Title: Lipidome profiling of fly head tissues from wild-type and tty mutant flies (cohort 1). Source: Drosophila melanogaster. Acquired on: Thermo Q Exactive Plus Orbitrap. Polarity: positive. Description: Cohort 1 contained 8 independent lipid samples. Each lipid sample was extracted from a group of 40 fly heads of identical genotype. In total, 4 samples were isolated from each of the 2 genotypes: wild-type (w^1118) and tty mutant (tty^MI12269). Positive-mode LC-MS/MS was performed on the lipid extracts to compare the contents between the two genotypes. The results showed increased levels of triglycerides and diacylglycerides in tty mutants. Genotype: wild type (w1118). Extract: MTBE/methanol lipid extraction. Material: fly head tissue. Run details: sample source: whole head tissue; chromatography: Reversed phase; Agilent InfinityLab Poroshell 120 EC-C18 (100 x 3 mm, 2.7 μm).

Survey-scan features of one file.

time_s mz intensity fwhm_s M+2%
810 554.478 2.4e6 11 -
810 554.514 6.5e5 11 -
811 576.507 7.5e5 11 -
811 720.534 6.3e5 11 -
813 518.493 6.3e5 9 -
813 772.585 1.1e7 13 14
813 744.598 2.3e6 9 12
813 542.478 1.3e6 14 -
814 734.570 4.7e7 11 11
814 704.523 6.4e6 12 -
815 737.579 1.0e6 10 -
816 706.527 6.0e5 11 -
817 742.538 1.6e8 13 -
817 764.519 1.6e6 12 -
817 601.519 1.1e6 12 -
817 676.528 7.0e5 7 -
817 843.659 6.4e5 11 -
818 689.559 7.4e7 11 10
818 548.540 8.5e5 8 -
819 730.538 8.5e6 13 -
819 745.547 3.3e6 12 -
819 728.604 1.3e6 10 -
819 580.494 1.3e6 11 -
820 760.585 1.9e8 11 12
820 692.523 3.8e6 11 -
820 765.523 7.6e5 12 -
820 458.420 7.0e5 10 -
820 513.452 1.1e6 10 -
821 530.478 1.7e7 10 6
821 496.444 1.1e6 9 -
821 538.520 3.0e6 11 -
823 495.441 3.1e6 10 -
823 577.505 6.9e5 9 -
824 611.184 1.8e6 10 -
824 722.550 6.2e5 9 -
824 748.585 4.5e6 13 12
824 520.509 9.4e5 12 -
824 819.659 8.7e5 11 -
825 577.519 2.0e6 10 -
825 539.523 1.2e6 11 -
825 805.643 7.1e5 9 -
826 718.538 2.2e8 11 11
826 702.544 3.6e6 10 -
826 610.184 3.3e6 10 -
826 568.494 6.0e5 16 -
827 691.576 4.9e6 10 11
827 789.610 2.5e6 12 -
827 706.539 1.2e6 13 -
829 786.600 9.9e7 13 14
829 556.494 1.4e7 11 7
829 703.575 2.1e6 11 12
829 521.457 1.4e6 9 -
829 774.601 5.6e6 14 15
830 603.535 1.1e6 13 -
830 311.258 1.0e6 14 -
830 770.605 6.2e5 10 -
830 744.553 1.8e8 15 -
830 544.494 1.2e6 12 -
831 747.562 4.0e6 13 -
833 745.557 8.1e7 15 -
833 845.674 7.3e5 14 -
834 766.535 1.4e6 16 -
835 812.616 6.5e5 13 18
835 537.536 6.0e5 13 -
835 728.559 1.3e8 12 -
835 582.509 1.2e7 12 8
835 732.554 6.7e6 16 -
836 715.576 1.5e6 14 -
836 678.544 8.5e5 11 -
836 829.679 7.5e5 11 -
837 547.472 6.5e5 12 -
838 570.509 3.1e6 12 9
838 731.568 2.8e6 9 -
838 587.540 7.9e5 12 -
838 767.539 7.6e5 15 -
838 716.559 7.4e5 8 -
838 800.616 6.3e5 14 -
839 762.600 1.8e7 11 14
839 750.540 1.2e6 12 -
839 546.525 1.2e6 10 -
840 684.203 4.1e6 10 40
841 717.591 2.5e7 10 10
841 704.559 1.4e7 10 10
841 608.525 7.2e6 10 9
841 770.569 2.3e6 10 -
842 788.616 2.1e7 12 14
842 720.555 6.4e6 8 -
842 756.634 8.6e5 9 16
842 663.454 5.1e6 12 -
843 764.574 1.9e6 11 -
843 680.480 1.5e6 12 -
843 750.558 1.4e6 11 -
843 624.236 9.4e5 8 -
843 772.621 3.5e6 12 -
844 559.513 1.2e6 11 -
844 751.561 7.6e5 11 -
844 722.561 6.9e5 9 -
845 681.484 7.5e5 12 -
846 773.624 1.7e6 12 -
846 817.679 7.1e5 11 -
846 730.575 1.8e8 13 -
846 746.568 5.0e7 13 11
846 733.583 3.5e6 11 -
846 558.509 3.1e6 11 -
846 548.540 2.3e6 12 -
846 765.577 9.8e5 12 -
847 566.551 8.1e6 13 -
849 719.608 1.2e6 13 -
850 634.541 2.6e6 11 12
850 814.632 1.6e6 13 -
850 549.544 8.6e5 13 -
850 568.557 6.6e5 11 -
851 584.525 4.2e7 10 8
851 549.488 2.8e6 10 -
851 752.556 2.1e6 15 12
851 596.525 1.3e6 18 -
851 567.498 1.3e6 10 -
851 589.556 1.1e6 12 -
851 831.695 1.0e6 12 -
851 572.489 8.9e5 11 -
853 772.585 5.5e6 12 -
853 758.221 3.9e6 10 45
853 598.504 1.1e6 10 -
854 311.258 1.8e6 11 -
854 758.596 2.1e6 9 -
854 589.480 8.6e5 11 9
855 568.567 9.6e5 11 -
855 572.525 8.1e5 12 -
856 565.567 1.2e6 11 -
856 706.575 2.4e6 12 -
856 624.520 2.0e6 11 9
856 638.572 6.9e5 10 -
856 580.567 6.2e5 9 -
857 610.541 2.5e7 11 8
857 756.590 1.7e7 12 -
857 699.256 9.0e5 11 -
857 642.409 6.2e5 12 -
857 575.504 8.4e5 12 -
858 615.496 8.5e5 11 -
859 622.541 6.2e5 13 -
860 732.589 4.3e7 11 -
860 698.255 1.4e6 11 -
860 598.541 6.3e6 11 8
860 605.585 2.0e6 10 9
862 754.573 8.1e5 12 -
863 636.556 8.3e6 11 9
863 732.555 8.9e5 9 -
863 735.600 8.6e5 12 -
864 832.241 2.6e6 11 57
864 650.536 9.3e5 10 11
865 774.601 3.8e6 11 -
865 816.648 6.7e5 10 -
866 758.605 2.4e7 12 -
866 594.582 4.2e6 11 9
866 775.604 1.8e6 12 -
867 576.572 1.1e6 10 10
868 760.612 3.0e6 10 -
868 586.541 2.6e6 10 8
868 780.588 6.1e5 11 17
869 756.635 6.4e5 13 -
869 772.274 6.2e5 10 42
870 617.511 1.9e6 10 -
870 612.556 6.1e7 10 -
870 614.563 5.7e6 10 -
870 577.520 3.4e6 11 9
870 313.274 2.8e6 11 -
870 624.556 2.0e6 17 -
870 640.588 1.8e6 10 11
870 595.530 1.6e6 10 9
870 340.293 7.0e5 11 -
872 613.560 2.5e7 10 -
872 626.536 6.0e6 10 -
872 906.260 1.3e6 10 71
872 625.560 8.0e5 18 -
872 682.635 6.1e5 11 -
873 339.289 2.9e6 12 -
873 782.650 8.9e5 13 -
875 734.607 1.4e6 10 16
875 638.572 1.0e7 10 -
876 626.572 4.3e6 11 9
876 371.316 1.1e6 91 -
876 600.557 6.5e5 11 9
877 760.622 3.9e6 11 -
877 593.598 6.7e5 11 9
877 640.578 6.7e5 8 -
878 652.551 3.2e6 10 8
878 746.472 1.7e6 11 17
880 700.551 1.8e6 10 13
880 549.508 1.8e6 11 -
880 640.552 9.1e5 12 -
882 548.504 4.7e6 10 -
882 678.567 6.7e5 10 -
883 599.504 9.4e5 21 8
885 784.667 1.0e6 12 -
886 614.573 1.5e6 10 10
887 640.588 3.0e6 10 9
887 628.552 8.8e5 11 -
887 666.567 8.5e5 12 8
888 419.316 8.5e5 76 -
890 654.567 9.7e6 10 10
